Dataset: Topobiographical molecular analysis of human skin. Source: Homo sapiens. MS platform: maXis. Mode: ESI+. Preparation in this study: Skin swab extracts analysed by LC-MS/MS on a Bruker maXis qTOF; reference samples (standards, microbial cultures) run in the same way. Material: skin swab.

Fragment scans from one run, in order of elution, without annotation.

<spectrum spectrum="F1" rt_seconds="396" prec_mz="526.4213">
<mzs>524.4179 511.4073 510.4066 509.4031 507.3712 494.3075 465.3697 428.7637 328.2042 327.1993 315.2884 309.1897 271.2615 265.1645 245.1376 243.1459 239.1465 227.1273 222.1365 221.1388 199.1262 184.2135 183.2109 177.1112 175.0961 151.1019 134.0901 133.0853</mzs>
<intensities>0.043 0.060 0.259 1.000 0.046 0.042 0.050 0.039 0.103 0.407 0.080 0.076 0.058 0.075 0.045 0.062 0.071 0.041 0.041 0.205 0.061 0.039 0.041 0.192 0.036 0.039 0.051 0.219</intensities>
</spectrum>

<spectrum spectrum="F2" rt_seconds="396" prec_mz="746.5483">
<mzs>744.5443 743.5278 731.5375 730.5389 729.5331 710.4581 649.4467 547.3326 508.7786 496.7734 428.2831 397.2431 353.2140 315.2899 311.2239 310.1944 309.1885 290.1709 277.0965 271.2590 269.1649 265.1632 221.1361 178.1097 177.1107 134.0848 133.0876 117.0915</mzs>
<intensities>0.119 0.136 0.188 0.498 1.000 0.095 0.126 0.160 0.102 0.099 0.102 0.119 0.126 0.143 0.092 0.109 0.136 0.089 0.140 0.194 0.095 0.259 0.171 0.130 0.171 0.089 0.232 0.171</intensities>
</spectrum>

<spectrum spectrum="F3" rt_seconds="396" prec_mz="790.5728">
<mzs>788.5774 787.4832 784.6075 775.5681 774.5666 773.5598 656.8520 647.2568 591.3574 509.4061 492.3917 485.2882 456.2769 446.2380 413.2837 309.1836 305.1943 289.1829 277.1958 265.1669 237.1092 183.2058 177.1103 167.0696 161.1173 133.0845 118.0926 95.0858</mzs>
<intensities>0.111 0.096 0.096 0.158 0.688 1.000 0.100 0.127 0.238 0.100 0.100 0.100 0.104 0.138 0.108 0.154 0.096 0.092 0.100 0.142 0.115 0.150 0.211 0.111 0.146 0.261 0.092 0.092</intensities>
</spectrum>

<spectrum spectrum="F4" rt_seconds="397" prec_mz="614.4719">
<mzs>599.4603 598.4584 597.4562 509.3984 416.2544 415.2515 399.3637 371.2277 359.3209 315.2878 271.2636 265.1637 227.2374 221.1373 177.1118 133.0857</mzs>
<intensities>0.073 0.339 1.000 0.039 0.065 0.294 0.041 0.030 0.035 0.072 0.093 0.107 0.050 0.088 0.157 0.113</intensities>
</spectrum>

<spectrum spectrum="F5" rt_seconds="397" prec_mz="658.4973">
<mzs>656.4938 643.4925 642.4852 641.4821 640.4225 597.4501 550.3735 509.4006 467.3083 459.2797 415.2494 397.2438 371.2245 359.3112 353.2105 315.2870 309.1896 271.2625 265.1652 227.2351 221.1365 183.2099 177.1096 161.1153 141.1654 133.0857 127.1461 109.0987</mzs>
<intensities>0.032 0.112 0.329 1.000 0.044 0.048 0.031 0.038 0.041 0.196 0.075 0.082 0.047 0.033 0.057 0.131 0.038 0.061 0.070 0.037 0.050 0.047 0.096 0.041 0.033 0.118 0.048 0.033</intensities>
</spectrum>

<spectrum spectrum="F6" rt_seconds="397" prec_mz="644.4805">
<mzs>642.4861 641.4849 637.9429 628.4716 627.4629 459.2791 447.3826 429.3739 417.3129 411.3560 365.1324 353.2128 343.1509 312.1629 309.1877 267.1757 265.1643 238.1267 228.2391 221.1372 219.1164 211.1406 208.1365 177.1114 159.1165 133.0858 124.0779 121.1018</mzs>
<intensities>0.388 0.644 0.333 0.142 1.000 0.196 0.142 0.685 0.155 0.388 0.201 0.228 0.146 0.128 0.173 0.128 0.164 0.142 0.201 0.361 0.142 0.160 0.128 0.959 0.151 0.466 0.137 0.187</intensities>
</spectrum>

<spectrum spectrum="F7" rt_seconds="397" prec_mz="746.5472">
<mzs>730.5375 730.4376 729.5334 713.4769 650.4632 649.4525 641.4875 547.3328 441.2771 430.3801 430.2234 353.2145 337.1046 328.2098 315.2909 309.1850 265.1676 257.8186 241.1490 239.0972 221.1413 219.1199 205.1443 177.1119 161.1190 153.0954 133.0858 95.0490</mzs>
<intensities>0.384 0.091 1.000 0.093 0.086 0.184 0.081 0.189 0.081 0.076 0.076 0.139 0.086 0.106 0.162 0.250 0.099 0.068 0.073 0.073 0.182 0.101 0.068 0.192 0.073 0.088 0.263 0.071</intensities>
</spectrum>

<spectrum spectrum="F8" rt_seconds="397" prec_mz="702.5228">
<mzs>700.5020 687.5139 686.5073 685.5083 670.4177 649.4211 606.4091 605.4226 504.3106 503.3033 413.2111 397.2362 365.1360 359.3159 353.2173 316.2924 315.2866 309.1875 283.1779 271.2611 265.1620 223.1526 221.1363 178.1158 177.1112 163.0738 133.0854 105.0325</mzs>
<intensities>0.059 0.171 0.504 1.000 0.083 0.064 0.076 0.215 0.071 0.154 0.064 0.061 0.171 0.080 0.085 0.055 0.125 0.080 0.071 0.132 0.114 0.069 0.055 0.073 0.173 0.139 0.177 0.068</intensities>
</spectrum>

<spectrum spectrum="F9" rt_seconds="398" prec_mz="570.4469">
<mzs>555.4344 554.4323 553.4305 372.2297 371.2267 353.2143 315.2867 309.1917 283.1741 271.2620 265.1640 227.2352 221.1369 183.2064 178.1152 177.1111 134.0887 133.0852</mzs>
<intensities>0.054 0.355 1.000 0.045 0.284 0.035 0.058 0.033 0.034 0.087 0.058 0.031 0.086 0.047 0.034 0.137 0.035 0.154</intensities>
</spectrum>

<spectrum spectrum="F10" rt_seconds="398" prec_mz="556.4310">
<mzs>554.4332 553.4295 549.8917 541.4180 540.4178 539.4144 372.2313 371.2246 363.3111 353.2134 327.2014 309.1914 302.2798 301.2732 284.1781 265.1646 257.2446 221.1376 213.2202 177.1115 134.0892 133.0847 125.0953 117.0911 105.0344 89.0582</mzs>
<intensities>0.113 0.064 0.033 0.069 0.336 1.000 0.048 0.172 0.039 0.031 0.035 0.063 0.033 0.096 0.037 0.076 0.156 0.158 0.061 0.148 0.035 0.268 0.034 0.067 0.031 0.048</intensities>
</spectrum>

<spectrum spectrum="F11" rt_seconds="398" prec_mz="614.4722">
<mzs>612.4785 599.4660 598.4595 597.4554 553.4291 524.8279 417.2590 416.2541 415.2518 371.2285 359.3103 353.2159 338.0999 337.1071 327.1975 315.2899 309.1887 295.6869 283.1776 265.1623 243.1469 221.1370 183.2096 177.1108 133.0851 127.1487 125.0965 124.0779</mzs>
<intensities>0.035 0.080 0.340 1.000 0.050 0.034 0.044 0.044 0.220 0.039 0.048 0.047 0.042 0.035 0.043 0.126 0.064 0.040 0.070 0.058 0.036 0.118 0.075 0.108 0.179 0.039 0.036 0.042</intensities>
</spectrum>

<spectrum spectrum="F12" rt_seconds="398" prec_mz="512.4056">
<mzs>509.4046 497.3939 496.3912 495.3887 451.3604 414.7694 328.2054 327.2002 315.2845 309.1873 301.2727 271.2612 265.1622 257.2459 221.1388 213.2192 177.1104 133.0857</mzs>
<intensities>0.041 0.071 0.281 1.000 0.050 0.031 0.046 0.243 0.032 0.033 0.089 0.038 0.039 0.128 0.061 0.046 0.127 0.144</intensities>
</spectrum>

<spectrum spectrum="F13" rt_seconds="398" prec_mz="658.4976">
<mzs>644.4877 643.4887 642.4847 641.4832 639.4230 598.4662 510.4094 459.2806 441.2685 421.3499 415.2544 398.2462 359.3134 353.2101 315.2858 309.1921 272.2658 271.2607 267.1757 265.1650 227.2357 221.1354 219.1247 178.1162 177.1107 134.0872 133.0848 127.1447</mzs>
<intensities>0.062 0.076 0.773 1.000 0.050 0.045 0.045 0.154 0.092 0.046 0.068 0.052 0.060 0.092 0.170 0.125 0.059 0.085 0.057 0.049 0.072 0.200 0.049 0.069 0.237 0.059 0.175 0.068</intensities>
</spectrum>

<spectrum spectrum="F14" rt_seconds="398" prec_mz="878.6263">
<mzs>875.5693 862.6108 861.6119 795.5528 783.5475 782.5325 694.6179 682.3950 642.4772 581.3225 563.6053 539.3260 462.2591 428.7690 398.2105 397.2451 364.9089 315.2931 309.1861 271.2616 265.1663 253.1567 211.1043 179.1302 155.1242 141.0709 133.0849 131.0655</mzs>
<intensities>0.095 0.432 1.000 0.095 0.117 0.125 0.095 0.092 0.099 0.125 0.088 0.095 0.092 0.092 0.092 0.106 0.103 0.088 0.125 0.099 0.143 0.110 0.088 0.103 0.088 0.110 0.187 0.092</intensities>
</spectrum>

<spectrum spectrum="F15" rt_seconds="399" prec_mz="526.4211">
<mzs>511.4074 510.4072 509.4037 328.2046 327.2008 315.2895 283.1762 271.2618 265.1635 221.1376 177.1106 133.0856</mzs>
<intensities>0.077 0.291 1.000 0.072 0.462 0.097 0.054 0.063 0.059 0.063 0.132 0.115</intensities>
</spectrum>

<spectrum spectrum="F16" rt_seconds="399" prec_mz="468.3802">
<mzs>468.3869 466.3820 453.3616 452.3656 451.3619 370.7371 363.3096 362.7239 362.2226 301.2727 284.1779 283.1747 265.1631 257.2467 243.1503 239.1479 222.1387 221.1380 213.2198 195.1220 177.1120 133.0857</mzs>
<intensities>0.221 0.031 0.043 0.247 1.000 0.053 0.030 0.037 0.068 0.091 0.054 0.322 0.045 0.164 0.066 0.035 0.030 0.069 0.032 0.040 0.175 0.230</intensities>
</spectrum>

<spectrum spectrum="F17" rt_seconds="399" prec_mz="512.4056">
<mzs>510.4137 509.4075 505.8592 497.3924 496.3907 495.3883 414.7654 406.2403 328.2047 327.2001 319.2975 315.2838 309.1920 301.2748 283.1742 271.2608 265.1638 257.2456 243.1510 239.1456 221.1388 213.2197 188.1006 177.1111 135.1098 133.0853 117.0894 113.1298</mzs>
<intensities>0.055 0.079 0.066 0.051 0.312 1.000 0.086 0.122 0.059 0.397 0.035 0.041 0.053 0.076 0.068 0.036 0.049 0.103 0.045 0.073 0.150 0.046 0.047 0.310 0.048 0.244 0.046 0.050</intensities>
</spectrum>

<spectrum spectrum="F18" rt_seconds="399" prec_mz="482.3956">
<mzs>467.3794 466.3810 465.3776 315.2895 284.1770 283.1738 271.2630 221.1369 178.1123 177.1110 133.0854</mzs>
<intensities>0.051 0.262 1.000 0.049 0.072 0.442 0.039 0.069 0.032 0.167 0.193</intensities>
</spectrum>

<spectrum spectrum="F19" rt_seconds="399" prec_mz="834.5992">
<mzs>819.5941 818.5897 817.5930 737.5049 729.5244 635.3871 529.3273 397.2485 353.2278 315.2914 309.1897 283.2612 271.2617 265.1655 221.1361 183.2084 177.1101 143.1090 133.0853</mzs>
<intensities>0.144 0.430 1.000 0.075 0.075 0.080 0.075 0.110 0.121 0.131 0.146 0.073 0.125 0.121 0.194 0.136 0.110 0.073 0.368</intensities>
</spectrum>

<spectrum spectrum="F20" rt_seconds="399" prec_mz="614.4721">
<mzs>599.4632 598.4599 597.4568 553.4287 465.3722 416.2549 415.2528 397.2429 371.2257 353.2196 337.1078 321.2523 316.2933 315.2874 309.1926 271.2582 265.1654 249.1712 227.2323 222.1382 221.1360 195.1209 183.2112 181.1983 177.1117 173.1503 161.1152 133.0847</mzs>
<intensities>0.086 0.403 1.000 0.061 0.035 0.108 0.401 0.034 0.034 0.048 0.032 0.042 0.042 0.114 0.076 0.093 0.152 0.039 0.040 0.037 0.213 0.051 0.065 0.032 0.216 0.033 0.039 0.148</intensities>
</spectrum>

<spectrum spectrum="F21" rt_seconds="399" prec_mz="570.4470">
<mzs>555.4319 554.4323 553.4293 465.3826 372.2286 371.2260 327.2000 315.2889 309.1907 271.2614 265.1621 221.1364 177.1106 133.0847</mzs>
<intensities>0.089 0.287 1.000 0.031 0.085 0.271 0.044 0.095 0.030 0.038 0.056 0.093 0.113 0.147</intensities>
</spectrum>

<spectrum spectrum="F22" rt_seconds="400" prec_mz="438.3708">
<mzs>423.3559 422.3535 421.3515 315.2882 271.2619 240.1496 239.1478 221.1359 195.1208 183.2094 177.1122 133.0852</mzs>
<intensities>0.035 0.202 1.000 0.056 0.042 0.054 0.655 0.038 0.037 0.038 0.113 0.243</intensities>
</spectrum>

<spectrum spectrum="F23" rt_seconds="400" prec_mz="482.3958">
<mzs>467.3812 466.3815 465.3777 315.2884 284.1777 283.1745 271.2611 221.1365 183.2113 178.1139 177.1111 133.0847</mzs>
<intensities>0.044 0.163 1.000 0.040 0.077 0.413 0.042 0.053 0.042 0.032 0.168 0.154</intensities>
</spectrum>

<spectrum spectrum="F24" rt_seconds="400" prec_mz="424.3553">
<mzs>422.3521 421.3557 415.2530 409.3486 408.3383 407.3354 373.2813 363.3139 319.2819 319.1958 318.6947 318.1968 301.2719 258.2450 257.2491 240.1520 239.1484 221.1371 213.2207 199.1305 195.1222 178.1174 177.1100 155.0994 151.0946 133.0853 113.1338 111.1169</mzs>
<intensities>0.065 0.061 0.042 0.083 0.362 1.000 0.034 0.049 0.038 0.062 0.053 0.043 0.108 0.043 0.150 0.101 0.546 0.081 0.049 0.038 0.048 0.099 0.169 0.061 0.102 0.509 0.052 0.033</intensities>
</spectrum>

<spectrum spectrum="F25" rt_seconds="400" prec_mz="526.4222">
<mzs>526.4299 511.4091 510.4071 509.4041 328.2052 327.2004 315.2885 271.2625 221.1369 183.2101 177.1116 133.0859 113.1327</mzs>
<intensities>0.727 0.070 0.276 1.000 0.060 0.307 0.079 0.075 0.049 0.033 0.129 0.133 0.038</intensities>
</spectrum>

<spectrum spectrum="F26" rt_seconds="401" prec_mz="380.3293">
<mzs>378.3262 365.3238 364.3139 363.3094 257.2448 235.0807 196.1254 195.1222 177.1118 169.1950 151.0942 133.0860</mzs>
<intensities>0.042 0.044 0.124 1.000 0.108 0.032 0.127 0.584 0.092 0.095 0.042 0.200</intensities>
</spectrum>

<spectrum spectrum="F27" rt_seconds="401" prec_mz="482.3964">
<mzs>467.3829 466.3799 465.3788 315.2875 284.1781 283.1747 271.2612 265.1660 221.1377 195.1216 183.2096 177.1104 133.0854</mzs>
<intensities>0.048 0.285 1.000 0.034 0.053 0.509 0.043 0.032 0.056 0.036 0.032 0.120 0.149</intensities>
</spectrum>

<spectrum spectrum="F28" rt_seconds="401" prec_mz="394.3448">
<mzs>379.3299 378.3276 377.3253 333.3029 315.2897 271.2605 196.1251 195.1220 183.2108 178.1124 177.1135 159.1151 151.0965 139.1459 133.0847 127.1471 124.0828 117.0902</mzs>
<intensities>0.049 0.241 1.000 0.048 0.053 0.037 0.104 0.960 0.037 0.042 0.184 0.033 0.036 0.039 0.175 0.075 0.038 0.036</intensities>
</spectrum>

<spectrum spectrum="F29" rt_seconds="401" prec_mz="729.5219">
<mzs>685.5092 685.4261 548.3347 547.3301 529.3141 471.2577 465.3739 459.2802 441.2662 397.2372 353.2152 316.2910 315.2877 309.1870 283.1776 272.2628 271.2625 265.1651 227.2370 227.1222 221.1374 219.1236 205.1455 183.2077 177.1113 175.0962 161.1152 133.0859</mzs>
<intensities>0.244 0.142 0.349 0.531 0.207 0.160 0.171 0.142 0.131 0.396 0.305 0.185 0.575 0.349 0.273 0.138 0.382 0.513 0.207 0.135 0.706 0.124 0.127 0.251 0.694 0.255 0.204 1.000</intensities>
</spectrum>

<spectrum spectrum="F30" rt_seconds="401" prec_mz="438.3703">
<mzs>423.3600 422.3539 421.3510 315.2880 271.2610 240.1524 239.1484 221.1368 183.2096 178.1151 177.1119 133.0842 127.1461</mzs>
<intensities>0.084 0.198 1.000 0.040 0.033 0.065 0.786 0.054 0.034 0.030 0.112 0.153 0.030</intensities>
</spectrum>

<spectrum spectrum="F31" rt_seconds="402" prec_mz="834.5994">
<mzs>832.4454 831.4430 818.5959 817.5903 794.4677 773.5533 751.5201 686.3893 677.8632 676.3267 664.6509 659.3615 587.5919 503.2955 472.2941 353.2216 315.2817 309.1934 285.1299 271.2655 266.1724 227.2399 221.1372 183.2110 177.1097 133.0862 131.0878 127.1484</mzs>
<intensities>0.507 0.866 0.986 1.000 0.190 0.197 0.204 0.183 0.190 0.204 0.211 0.190 0.190 0.246 0.183 0.246 0.289 0.254 0.190 0.204 0.190 0.176 0.409 0.232 0.577 0.577 0.176 0.183</intensities>
</spectrum>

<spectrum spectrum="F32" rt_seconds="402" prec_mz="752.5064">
<mzs>749.5715 748.5693 731.5419 195.1181 133.0886</mzs>
<intensities>0.532 1.000 0.150 0.143 0.157</intensities>
</spectrum>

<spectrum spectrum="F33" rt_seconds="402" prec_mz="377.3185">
<mzs>375.2969 363.3076 354.7491 347.6810 319.2759 315.2899 307.1982 300.1513 271.1321 269.1976 227.2369 207.1338 195.1220 183.2099 177.1133 166.0930 151.0969 133.0845 131.0222 129.0656 129.0498 127.1490 113.1278 111.1229 107.0881 107.0727 105.0711 97.1009</mzs>
<intensities>0.055 0.229 0.063 0.055 0.060 0.060 0.058 0.070 0.053 0.058 0.053 0.060 1.000 0.060 0.171 0.050 0.063 0.314 0.060 0.050 0.053 0.055 0.050 0.063 0.080 0.053 0.065 0.101</intensities>
</spectrum>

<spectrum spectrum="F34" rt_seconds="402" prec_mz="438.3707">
<mzs>438.3759 423.3564 422.3561 421.3514 271.2622 240.1523 239.1478 221.1407 195.1243 177.1119 134.0897 133.0854 127.1450</mzs>
<intensities>0.102 0.075 0.320 1.000 0.039 0.092 0.906 0.039 0.031 0.103 0.033 0.259 0.033</intensities>
</spectrum>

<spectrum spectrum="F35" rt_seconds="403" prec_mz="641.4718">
<mzs>638.4097 597.4552 460.2818 459.2787 359.3182 353.2159 341.1703 338.1064 337.1031 327.1994 326.2032 325.1975 315.2871 309.1898 272.2637 271.2622 265.1634 227.2340 222.1418 221.1388 195.1209 183.2105 181.1960 178.1192 177.1110 161.1153 133.0849 113.1313</mzs>
<intensities>0.085 0.166 0.271 0.797 0.112 0.135 0.617 0.145 0.895 0.141 0.182 0.870 0.377 0.290 0.128 0.416 0.412 0.267 0.172 0.362 0.099 0.276 0.093 0.101 0.766 0.104 1.000 0.112</intensities>
</spectrum>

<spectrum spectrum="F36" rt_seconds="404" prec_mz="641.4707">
<mzs>623.4247 460.2798 459.2765 441.2733 435.3215 397.2413 371.2272 359.3103 353.2173 341.1720 338.1077 337.1040 326.1997 325.1968 315.2859 283.1753 271.2637 265.1658 222.1391 221.1386 184.2133 183.2080 178.1147 177.1106 175.0992 161.1164 133.0853 117.0908</mzs>
<intensities>0.224 0.207 0.727 0.113 0.107 0.164 0.109 0.111 0.168 0.156 0.303 0.853 0.228 1.000 0.382 0.147 0.269 0.356 0.126 0.642 0.113 0.192 0.104 0.661 0.130 0.128 0.870 0.139</intensities>
</spectrum>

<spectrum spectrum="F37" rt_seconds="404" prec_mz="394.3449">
<mzs>379.3247 378.3269 377.3240 325.1906 271.2639 197.1296 196.1247 195.1220 183.2088 178.1151 177.1110 151.0943 133.0854 127.1478</mzs>
<intensities>0.037 0.269 0.895 0.031 0.032 0.034 0.119 1.000 0.059 0.038 0.158 0.066 0.113 0.048</intensities>
</spectrum>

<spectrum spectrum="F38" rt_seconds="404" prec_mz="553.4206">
<mzs>509.4006 372.2298 371.2279 328.2041 327.2000 325.2037 316.2901 315.2862 309.1896 283.1730 272.2632 271.2630 266.1702 265.1612 240.1537 239.1487 227.2356 221.1373 195.1215 183.2105 177.1118 134.0867 133.0856 131.0706 127.1471 125.1300 117.0907 113.1324</mzs>
<intensities>0.095 0.197 0.853 0.067 0.081 0.053 0.057 0.219 0.099 0.167 0.118 0.209 0.048 0.160 0.069 0.075 0.101 0.265 0.052 0.199 0.811 0.083 1.000 0.065 0.058 0.069 0.090 0.120</intensities>
</spectrum>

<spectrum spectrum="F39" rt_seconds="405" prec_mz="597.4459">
<mzs>595.4324 553.4261 509.4052 417.2616 416.2548 415.2524 409.3142 371.2250 327.1988 316.2921 315.2895 309.1875 272.2646 271.2620 265.1626 227.2376 222.1420 221.1373 184.2146 183.2103 178.1164 177.1116 161.1170 134.0896 133.0853 127.1485 117.0910 113.1325</mzs>
<intensities>0.085 0.074 0.096 0.071 0.130 1.000 0.071 0.177 0.135 0.072 0.254 0.161 0.075 0.368 0.159 0.104 0.077 0.446 0.079 0.199 0.096 0.589 0.108 0.111 0.740 0.098 0.124 0.088</intensities>
</spectrum>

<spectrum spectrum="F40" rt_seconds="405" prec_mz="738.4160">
<mzs>735.4615 722.3932 704.3948 703.3845 543.3073 542.3030 541.3015 499.2689 457.2246 367.1745 310.8541 296.1657 279.1255 239.0946 237.1044 235.0971 223.0851 221.0853 196.9861 191.0712 168.0564 149.0682 147.0461 127.1103 125.0953 117.0902 117.0386 103.0214</mzs>
<intensities>0.084 0.093 0.087 0.183 0.141 0.266 1.000 0.171 0.075 0.075 0.081 0.075 0.096 0.473 0.081 0.335 0.075 0.362 0.072 0.371 0.087 0.075 0.135 0.072 0.108 0.075 0.081 0.305</intensities>
</spectrum>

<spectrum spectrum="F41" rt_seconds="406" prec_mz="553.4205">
<mzs>466.3762 372.2287 371.2261 353.2120 327.1996 316.2932 315.2878 309.1963 283.1714 271.2640 267.1743 265.1609 239.1464 227.2362 222.1420 221.1363 210.1147 184.2158 183.2079 178.1165 177.1110 153.0905 134.0911 133.0852 131.0715 127.1490 117.0892 113.1313</mzs>
<intensities>0.063 0.160 0.766 0.087 0.109 0.056 0.330 0.076 0.171 0.158 0.053 0.087 0.053 0.104 0.067 0.197 0.062 0.066 0.188 0.105 0.463 0.051 0.053 1.000 0.097 0.047 0.078 0.160</intensities>
</spectrum>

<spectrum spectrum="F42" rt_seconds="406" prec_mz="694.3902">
<mzs>678.3713 677.3790 659.3698 516.2944 498.2797 497.2762 455.2283 378.7482 365.1358 355.2820 353.1557 351.2491 323.1503 279.1224 265.1112 240.0904 239.0952 235.0993 227.1381 223.0606 222.0817 221.0858 191.0741 161.0981 147.0460 145.0673 121.0296 103.0203</mzs>
<intensities>0.134 0.240 0.109 0.118 0.452 1.000 0.125 0.112 0.121 0.358 0.128 0.121 0.103 0.156 0.112 0.162 0.299 0.389 0.128 0.140 0.118 0.106 0.430 0.118 0.474 0.109 0.103 0.206</intensities>
</spectrum>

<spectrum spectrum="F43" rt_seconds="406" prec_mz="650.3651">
<mzs>615.3333 487.3787 486.3806 485.4043 467.4009 455.2505 454.2547 453.2502 411.2041 367.1747 365.1317 337.1028 323.1504 309.1344 279.1265 240.0931 239.0945 235.0984 223.0799 221.0841 191.0730 189.0906 184.0715 149.0438 147.0474 119.0153 103.0204 101.0039</mzs>
<intensities>0.061 0.051 0.078 0.053 0.073 0.049 0.262 1.000 0.174 0.077 0.067 0.140 0.049 0.071 0.119 0.052 0.168 0.103 0.049 0.124 0.241 0.066 0.056 0.048 0.588 0.048 0.143 0.049</intensities>
</spectrum>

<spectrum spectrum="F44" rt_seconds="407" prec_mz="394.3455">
<mzs>378.3287 377.3254 196.1266 195.1227 177.1118 151.0952 133.0854</mzs>
<intensities>0.141 0.486 0.096 1.000 0.075 0.036 0.176</intensities>
</spectrum>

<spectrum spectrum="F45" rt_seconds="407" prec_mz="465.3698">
<mzs>421.3546 377.3225 315.2897 285.1776 284.1782 283.1745 271.2657 265.1596 255.2107 239.1477 227.2377 221.1361 195.1222 183.2109 177.1113 134.0930 133.0856 128.1547 127.1492 117.0923 113.1313 99.1155</mzs>
<intensities>0.031 0.045 0.069 0.030 0.144 1.000 0.083 0.035 0.034 0.069 0.074 0.067 0.099 0.092 0.395 0.032 0.767 0.035 0.036 0.059 0.098 0.032</intensities>
</spectrum>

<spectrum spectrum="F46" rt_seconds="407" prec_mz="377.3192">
<mzs>377.3241 271.2662 196.1255 195.1220 183.2110 177.1119 151.0950 145.1002 133.0858 127.1453 107.0689</mzs>
<intensities>0.311 0.032 0.062 1.000 0.071 0.130 0.174 0.042 0.350 0.032 0.032</intensities>
</spectrum>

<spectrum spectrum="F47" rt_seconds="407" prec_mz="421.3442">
<mzs>315.2803 271.2602 240.1515 239.1484 221.1358 195.1226 177.1114 151.0955 133.0854 113.1307</mzs>
<intensities>0.038 0.048 0.136 1.000 0.055 0.078 0.085 0.089 0.618 0.056</intensities>
</spectrum>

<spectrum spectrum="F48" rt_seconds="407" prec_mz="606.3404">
<mzs>590.3108 589.3224 572.3157 571.3149 411.2253 410.2267 409.2248 368.1771 367.1791 323.1506 321.1717 309.1387 280.1274 279.1230 239.0942 235.1007 221.0837 205.1245 191.0722 189.0933 161.0980 149.0451 147.0463 145.0672 103.0198 101.0437</mzs>
<intensities>0.031 0.030 0.041 0.067 0.050 0.285 1.000 0.032 0.057 0.038 0.039 0.040 0.035 0.089 0.067 0.119 0.052 0.039 0.180 0.040 0.039 0.054 0.422 0.068 0.119 0.031</intensities>
</spectrum>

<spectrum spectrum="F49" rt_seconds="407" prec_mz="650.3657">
<mzs>647.4556 629.4341 484.4064 467.3919 466.3854 454.2531 453.2516 411.2079 367.1776 365.1370 338.1105 337.1052 279.1252 239.0925 235.0992 222.0872 221.0853 205.1316 191.0715 184.0733 166.0699 147.0477 145.0707 138.0933 125.0023 105.0344 103.0197 99.0304</mzs>
<intensities>0.118 0.207 0.144 0.233 0.246 0.236 1.000 0.111 0.131 0.131 0.151 0.420 0.089 0.115 0.105 0.200 0.089 0.095 0.121 0.659 0.098 0.315 0.154 0.134 0.154 0.095 0.102 0.105</intensities>
</spectrum>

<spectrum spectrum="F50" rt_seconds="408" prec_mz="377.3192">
<mzs>377.3244 315.2878 196.1256 195.1221 183.2091 177.1110 151.0956 134.0902 133.0851 127.1457 125.1311 113.1290 107.0671</mzs>
<intensities>0.297 0.032 0.102 1.000 0.040 0.153 0.131 0.034 0.487 0.081 0.038 0.032 0.031</intensities>
</spectrum>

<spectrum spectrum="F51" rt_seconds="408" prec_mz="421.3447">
<mzs>421.3500 377.3263 271.2651 240.1513 239.1484 221.1375 195.1204 185.0789 183.2106 177.1118 151.0954 141.1619 135.1040 134.0862 133.0857 127.1464</mzs>
<intensities>0.314 0.033 0.061 0.195 1.000 0.050 0.059 0.049 0.042 0.244 0.121 0.036 0.042 0.035 0.461 0.106</intensities>
</spectrum>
